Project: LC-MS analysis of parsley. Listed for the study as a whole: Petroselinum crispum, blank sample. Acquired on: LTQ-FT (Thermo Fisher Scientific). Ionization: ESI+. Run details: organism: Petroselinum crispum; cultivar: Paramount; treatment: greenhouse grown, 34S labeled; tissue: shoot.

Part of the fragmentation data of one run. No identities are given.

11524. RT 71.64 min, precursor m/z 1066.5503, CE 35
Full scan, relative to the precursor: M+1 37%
1048.3162 999
1030.2419 768
1012.2583 43

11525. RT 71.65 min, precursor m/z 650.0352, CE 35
635.2852 78
634.4389 95
632.6290 230
631.3107 437
622.8535 59
617.5620 98
591.1596 53
589.5471 225
588.2226 75
583.5048 190
575.5203 199
547.2046 71
541.3536 88
526.4105 167
521.3797 200
519.4739 114
496.1164 179
473.4655 59
465.3009 671
453.1968 541
438.2599 168
437.3123 999
426.1839 110
425.2725 908
422.1502 102
408.0609 74
407.4069 117
383.4340 72
375.1678 72
368.3674 63
327.1385 94
315.2370 95
309.1053 69
279.0581 53
271.0204 98
261.2969 65

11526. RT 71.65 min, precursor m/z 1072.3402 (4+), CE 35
1751.1478 158
1504.0858 85
1497.7072 120
1448.2999 86
1445.6772 116
1301.4073 122
1293.8420 116
1293.0345 549
1260.0645 208
1236.7217 111
1235.9238 614
1234.9126 999
1226.4116 186
1222.2549 133
1216.6091 102
1095.6605 114
1025.6460 132
948.9438 76
943.3951 130
942.4019 157
910.5308 708
909.7365 540
908.6548 668
895.1912 114
890.3975 117
867.8342 184
845.3705 163
844.5195 120
802.2582 77
797.7671 72
781.2975 350
780.4199 93
634.4080 98
508.1276 153
409.3030 252
322.3160 146

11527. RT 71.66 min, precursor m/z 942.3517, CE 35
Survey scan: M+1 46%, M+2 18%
907.2545 181
889.3323 72
869.4112 52
853.4010 120
805.5263 78
800.7100 85
787.2523 54
781.3698 999
763.2994 76
692.5782 119
685.4339 64
682.8873 52
658.1902 74

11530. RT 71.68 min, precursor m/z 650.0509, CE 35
633.7896 104
632.3655 184
631.2889 370
630.4965 102
619.6433 75
619.0133 100
609.2066 70
603.3220 71
591.5716 68
575.3698 146
567.7973 74
562.5762 270
546.2341 76
538.3795 112
531.9921 70
509.5042 89
504.0563 228
469.2545 169
466.3126 312
465.2437 292
459.1970 78
453.3461 538
437.3085 999
426.2618 159
425.2164 852
407.3458 158
385.2451 149
383.3359 107
381.7698 107
379.2625 74
375.1841 78
366.8812 88
287.1725 74
271.1760 150
254.9446 97
221.0693 93

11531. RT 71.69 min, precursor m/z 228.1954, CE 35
211.0954 670
210.1600 477
193.1541 999
175.0994 576
151.0646 43
96.9093 50

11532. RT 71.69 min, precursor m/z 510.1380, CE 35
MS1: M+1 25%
492.3997 999
491.2651 107
474.8453 251
473.5730 202
467.3809 106
451.4429 355
450.6652 425
449.3464 245
448.4071 167
435.0582 117
424.4933 132
421.2177 229
419.1506 342
409.4302 122
407.3736 141
406.4727 140
391.2228 411
379.2527 316
374.3937 349
364.2086 303
362.9212 125
358.2714 149
353.3713 320
333.2783 396
311.1342 115
296.9408 132
296.2258 187
281.0721 174
277.2549 150
235.2450 116
227.1347 125
225.1767 238
224.0365 106
218.1199 148
189.0993 124
147.0039 143

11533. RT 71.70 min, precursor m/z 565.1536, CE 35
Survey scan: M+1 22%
547.2585 44
546.2460 114
529.0419 40
433.1422 425
400.2322 51
271.1442 999

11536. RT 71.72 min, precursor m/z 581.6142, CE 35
567.3342 705
566.4032 216
564.1058 426
563.1498 999
549.6364 132
545.2993 135
541.2341 117
535.2286 384
521.1463 163
520.0302 158
510.2462 131
509.4060 210
501.2886 148
497.0958 121
485.7791 100
467.2742 177
464.4492 127
461.3358 202
459.6917 101
417.0328 520
401.1716 211
398.2350 106
395.3173 409
393.1262 110
381.1333 152
352.7736 186
336.0198 111
335.1329 157
329.3583 148
296.9011 127
285.1099 132
265.2955 141
252.9758 199
247.0707 106
229.1536 126
195.0083 101

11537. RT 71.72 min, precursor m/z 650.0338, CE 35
640.8012 62
632.3076 452
631.4222 318
618.2668 84
613.2573 144
603.5450 91
590.4654 112
589.7993 76
560.8187 54
535.8827 73
521.2488 145
506.4109 48
503.3851 53
496.5944 65
487.3573 245
469.2908 89
465.2652 228
454.2935 90
453.1390 330
438.2810 124
437.2826 999
429.1774 62
425.2360 670
417.7449 85
409.6542 87
407.3443 57
405.0250 79
393.2405 79
367.2990 78
321.1750 46
310.2582 48
271.3284 66
269.1404 62
225.2196 127
210.9152 43
191.0434 54

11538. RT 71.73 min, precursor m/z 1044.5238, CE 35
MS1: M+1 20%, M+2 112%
1026.3138 373
1008.4834 43
969.6735 47
960.0691 97
922.6761 49
915.2909 294
897.5558 53
883.0847 139
882.2731 999
879.1692 42
865.3712 119
864.2484 666
847.1432 47
846.3993 185
812.6667 44
807.4789 54
789.3826 60
778.4597 47
753.3729 313
743.6560 61
735.4470 42
717.3585 145
684.7111 53
667.1001 43
557.6013 65
489.4770 47
335.3997 69
308.1568 404

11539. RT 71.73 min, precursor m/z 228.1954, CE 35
211.1237 725
210.1425 497
193.1128 999
175.1484 625
109.0070 41

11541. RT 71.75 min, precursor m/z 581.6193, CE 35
567.1594 543
564.2148 652
563.1646 999
553.4781 122
545.8033 227
541.5034 477
540.6454 131
537.9071 567
523.1851 206
522.3152 258
521.3826 214
509.5521 219
508.4120 400
503.2161 291
494.0506 137
493.4202 259
490.3542 178
483.2023 220
469.4220 131
453.1324 204
451.1945 209
449.2624 432
421.8032 196
417.1448 358
402.4011 139
371.3229 139
364.2502 255
363.4481 124
354.1782 142
335.2040 208
297.0394 178
287.1251 203
275.2404 155
271.1942 167
253.2921 107
204.8797 124

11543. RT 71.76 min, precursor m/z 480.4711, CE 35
471.0427 140
468.3306 161
465.0784 119
463.2989 435
462.3315 999
452.4359 85
449.0614 300
446.5273 147
439.1425 183
436.1901 174
435.2750 78
434.0247 366
423.2784 126
420.2283 571
392.0586 242
386.3540 201
376.1643 242
372.2201 105
367.2021 228
366.2864 207
350.6501 133
348.4005 154
343.2357 195
337.1881 126
316.1149 57
312.3597 112
311.1657 119
298.2589 147
281.3437 311
226.7492 239
216.8831 180
215.1818 307
203.0943 85
200.2411 127
151.1502 126

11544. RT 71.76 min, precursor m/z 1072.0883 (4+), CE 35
1889.8138 64
1710.7682 66
1646.6888 60
1574.7352 58
1502.0048 145
1463.8153 53
1413.9548 83
1392.3024 77
1321.6952 187
1293.4683 54
1292.5059 405
1259.2419 96
1248.8713 98
1235.4709 109
1234.6766 385
1088.3416 64
1053.1091 117
950.0214 75
942.3314 274
909.4857 999
908.6404 561
891.4803 175
858.6453 73
839.3876 52
834.4984 89
828.7200 111
780.5143 252
779.8665 173
778.7047 79
747.7023 69
679.9716 93
658.6320 65
634.6378 289
598.4437 58
580.0819 61
409.2888 136

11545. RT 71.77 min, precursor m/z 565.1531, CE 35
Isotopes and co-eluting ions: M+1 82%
547.2799 40
546.4301 95
433.1351 472
271.0983 999

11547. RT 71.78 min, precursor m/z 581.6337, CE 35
567.6244 109
565.1457 129
564.1535 243
563.2321 999
554.2573 308
553.3758 97
545.2075 355
540.0545 163
537.0840 106
535.3813 206
526.5081 126
523.4333 133
521.1288 97
519.5250 241
509.2571 160
477.3873 120
455.3906 93
449.2801 385
447.3781 132
439.0478 110
425.4196 88
421.3446 112
419.2079 97
417.2968 253
415.3387 102
409.3885 137
390.3149 162
373.1313 106
352.0347 129
351.1854 172
349.3445 129
335.1498 153
317.2719 97
295.0971 184
287.0887 138
246.9719 114

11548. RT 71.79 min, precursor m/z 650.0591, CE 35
632.2437 310
631.3412 999
617.8644 278
613.7266 70
591.5129 162
589.0704 195
585.5610 79
574.9180 152
568.8939 189
562.0295 131
551.2755 128
547.7119 97
546.7392 66
521.2078 91
520.2833 131
495.4944 101
491.4915 102
487.2487 162
465.4192 277
453.2045 605
451.3167 134
438.2641 88
437.2444 398
425.2555 673
396.2908 104
370.0725 93
369.0085 88
333.9836 123
331.3251 89
326.3776 121
321.0877 81
310.9836 75
279.0792 132
267.2920 170
239.0637 250
196.9454 92

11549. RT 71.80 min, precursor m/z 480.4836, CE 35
463.2536 999
462.2404 908
455.1785 87
452.4238 106
445.1075 370
427.3501 174
423.3008 298
422.3890 225
421.1000 131
420.0727 101
418.7808 101
416.1932 120
415.5085 195
414.6626 134
408.0985 123
400.8391 68
395.2274 86
393.1549 68
388.9257 77
388.2815 283
372.4531 286
371.0435 91
356.9198 285
347.3650 68
344.2315 139
337.2853 256
320.3880 136
319.2894 119
299.1356 87
281.3086 87
278.1835 87
258.1321 75
246.1070 148
223.0889 103
210.2454 64
151.0461 91

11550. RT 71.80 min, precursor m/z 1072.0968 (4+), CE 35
1651.7059 85
1574.8309 70
1497.7281 79
1485.4562 79
1464.2094 106
1415.1938 83
1409.2740 75
1300.3005 123
1292.4965 461
1248.8563 144
1235.6010 281
1234.5471 436
1226.1385 222
1222.2046 94
1169.5679 89
1107.7993 148
1053.1689 95
1025.5342 75
1022.5317 70
958.0333 94
943.5781 139
942.3555 254
910.3501 167
909.3517 999
908.4731 556
891.0275 185
844.6959 214
829.4928 95
781.3985 275
780.4229 311
778.9551 110
722.4441 210
635.3694 197
511.9684 117
508.4313 88
409.4039 125

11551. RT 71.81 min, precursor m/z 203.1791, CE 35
174.9628 473
161.0054 273
147.0459 999
133.0604 569
123.0270 52
121.0434 78
119.0439 166
108.9500 103
107.0835 85
104.9346 124
94.9433 167
81.0060 77

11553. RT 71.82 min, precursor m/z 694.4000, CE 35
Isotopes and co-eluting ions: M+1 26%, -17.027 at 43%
677.1872 197
676.4889 999
675.5770 154
671.4717 220
659.6445 196
657.4142 124
649.5814 121
634.0801 173
628.5380 136
612.6295 271
589.3384 250
576.3216 104
560.0660 103
552.9352 88
527.2461 140
526.1122 100
520.9993 180
497.1723 604
454.4494 363
453.3425 102
442.9736 102
412.9898 148
410.1680 171
405.2554 66
377.4431 101
362.3608 123
356.0654 125
353.1845 524
289.1316 59
278.2509 165
263.0720 172
243.2299 80

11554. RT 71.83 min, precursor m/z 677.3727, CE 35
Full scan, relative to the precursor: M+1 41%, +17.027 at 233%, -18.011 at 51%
674.9129 175
659.3110 999
645.6053 416
641.4543 322
640.7589 104
633.4926 145
617.7477 891
616.7186 282
613.3845 144
603.9689 304
599.7673 174
596.3577 225
594.0894 154
589.3779 350
585.4068 146
561.6503 145
553.4102 186
549.6602 125
542.8839 124
537.3621 193
521.6356 144
515.2008 104
510.9514 263
501.4500 132
466.4036 128
460.9323 293
431.0235 94
424.1270 563
413.3323 124
411.0528 186
407.1076 143
330.8892 211
279.2026 134
247.1067 174
246.1648 303
235.2739 304

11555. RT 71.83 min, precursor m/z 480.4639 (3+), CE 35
714.2915 75
489.8231 117
471.4325 185
463.2188 769
462.4960 999
449.9388 229
448.2690 191
445.3929 164
435.3120 96
426.9911 159
423.4218 460
421.2641 71
418.4339 138
402.0661 96
382.0868 161
380.4856 96
372.0706 311
357.8217 138
351.8260 91
321.4707 128
319.1934 75
318.3450 155
314.2763 164
308.5925 112
307.5064 97
281.4453 201
269.0969 70
267.4926 76
260.2764 126
255.0880 75
250.0164 86
234.2063 74
216.1411 86
195.2786 112
186.0411 85
181.9618 140

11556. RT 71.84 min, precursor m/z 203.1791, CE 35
174.8863 459
161.0060 245
147.0659 999
133.0815 553
123.1209 40
121.0549 75
119.0042 160
109.0614 105
106.9366 57
104.8904 79
95.0448 130
80.9268 66

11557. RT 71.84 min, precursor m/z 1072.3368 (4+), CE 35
1414.1550 73
1321.4840 133
1300.4360 123
1292.5472 61
1235.5610 202
1234.6394 315
1155.9968 63
1130.8370 137
1107.6707 366
1049.1171 104
1046.7869 81
1025.3612 87
1002.3231 120
942.3795 187
910.4396 95
909.2322 999
908.3032 355
877.5533 89
844.2483 46
842.8046 48
837.8668 95
795.1499 50
781.4236 158
780.0710 586
778.6406 82
729.5672 56
579.5488 57
508.5203 46
454.2705 40
322.2675 46

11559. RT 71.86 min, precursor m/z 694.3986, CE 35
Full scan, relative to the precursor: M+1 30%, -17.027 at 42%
685.5307 127
676.8318 192
675.9948 687
674.6342 51
666.3232 138
659.4818 480
658.6378 224
639.2324 135
603.7689 201
541.5146 112
531.4924 156
520.5087 512
514.7836 231
509.9615 42
503.2917 95
497.2709 999
486.3686 42
483.3390 120
481.1297 82
479.4561 116
454.5494 250
453.3873 358
413.4169 100
401.3499 125
373.4297 51
364.8538 67
353.3134 663
352.2953 95
324.0164 104
287.0789 89
272.2418 51
261.2802 373
200.9737 63

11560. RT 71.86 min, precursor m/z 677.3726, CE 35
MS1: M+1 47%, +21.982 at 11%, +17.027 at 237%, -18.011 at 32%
659.1385 999
655.2462 580
645.4322 77
631.3989 77
617.4196 136
615.1819 232
591.4520 99
589.3296 235
579.0237 150
571.7325 86
556.3038 204
553.9863 114
549.6926 157
545.5889 196
517.2729 92
516.5262 247
515.2060 599
511.4962 203
493.3648 128
465.3145 165
459.8572 62
437.2083 151
430.1979 70
423.0627 159
417.6656 151
416.1268 113
413.4608 84
385.1230 99
347.3126 84
285.2388 85
270.9149 138
261.2947 113
246.1628 539

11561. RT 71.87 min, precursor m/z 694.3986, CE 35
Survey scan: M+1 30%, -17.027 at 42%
678.4754 526
677.2321 786
676.4752 173
660.6618 719
654.7310 414
636.7719 318
635.8872 535
613.6624 185
607.3955 161
597.5593 999
583.2541 173
563.1483 209
546.6753 259
530.1869 290
522.9518 161
521.1609 187
518.3499 233
503.7816 387
498.3121 161
493.5789 197
473.0346 149
469.1902 219
454.5361 423
429.0656 152
427.2027 267
411.0200 183
409.2007 173
393.3007 357
385.2993 173
353.1267 592
341.3530 328
330.3723 420
327.0698 283
293.3447 245
258.1212 209
255.2853 209

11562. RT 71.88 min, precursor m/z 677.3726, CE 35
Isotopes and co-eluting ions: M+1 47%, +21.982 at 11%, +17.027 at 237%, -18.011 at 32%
660.3565 973
658.2330 335
639.0930 251
634.7958 315
632.2371 165
625.6632 205
618.2917 999
611.1578 916
600.2711 402
598.3110 132
583.3950 602
580.3533 279
560.0650 427
546.2746 264
537.2298 164
523.1425 118
519.0602 159
516.0742 562
481.0558 294
467.3973 886
462.9247 114
462.2134 143
454.4415 144
428.0956 359
426.2997 324
425.2091 159
421.2189 160
409.6963 327
401.3395 160
377.0660 235
324.3241 375
273.2635 113
